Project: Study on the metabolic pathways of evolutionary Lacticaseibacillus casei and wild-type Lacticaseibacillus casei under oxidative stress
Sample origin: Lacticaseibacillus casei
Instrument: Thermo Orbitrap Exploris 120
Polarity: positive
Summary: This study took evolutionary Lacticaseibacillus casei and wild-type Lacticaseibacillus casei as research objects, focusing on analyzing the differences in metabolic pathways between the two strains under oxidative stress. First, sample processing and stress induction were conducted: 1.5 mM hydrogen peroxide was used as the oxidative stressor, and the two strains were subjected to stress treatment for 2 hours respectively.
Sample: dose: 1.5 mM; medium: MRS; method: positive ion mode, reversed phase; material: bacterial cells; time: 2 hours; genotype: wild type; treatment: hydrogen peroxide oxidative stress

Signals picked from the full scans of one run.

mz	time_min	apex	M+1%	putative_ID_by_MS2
384.235	3.75	1.5e8	38
392.749	3.75	1.0e8	36
434.759	3.75	1.0e8	37
401.262	3.75	8.0e7	35
443.272	3.75	7.5e7	44
784.490	3.75	7.4e7	37
584.356	3.75	4.8e7	58
415.278	3.75	2.2e7	43
706.422	3.75	1.8e7	35
767.464	3.75	1.6e7	27
426.246	3.75	1.4e8	45
606.370	3.75	6.6e7	58
868.511	3.75	4.0e7	40
589.343	3.76	2.0e8	57
211.144	3.76	2.0e8	12
508.298	3.76	2.0e7	50
597.856	3.76	8.0e7	59
550.792	3.76	3.6e7	58
530.313	3.76	1.9e7	-
423.275	3.77	4.6e7	42
666.427	3.77	4.3e7	31
367.214	3.77	1.8e7	37
611.356	3.77	2.3e8	60
448.259	3.77	9.9e7	46
406.248	3.77	9.7e7	38
619.869	3.77	8.9e7	64
456.772	3.77	6.5e7	41
414.762	3.77	6.3e7	39
628.383	3.77	6.1e7	64
465.285	3.77	4.5e7	41
828.516	3.77	3.8e7	39
912.537	3.77	1.8e7	51
530.296	3.78	1.1e8	33	C27H40N5O6+
633.369	3.78	2.5e8	60
552.324	3.78	3.9e7	50
641.882	3.79	9.5e7	63
650.396	3.79	7.7e7	61
470.272	3.79	6.9e7	45
428.261	3.79	6.4e7	36
436.775	3.79	5.1e7	40
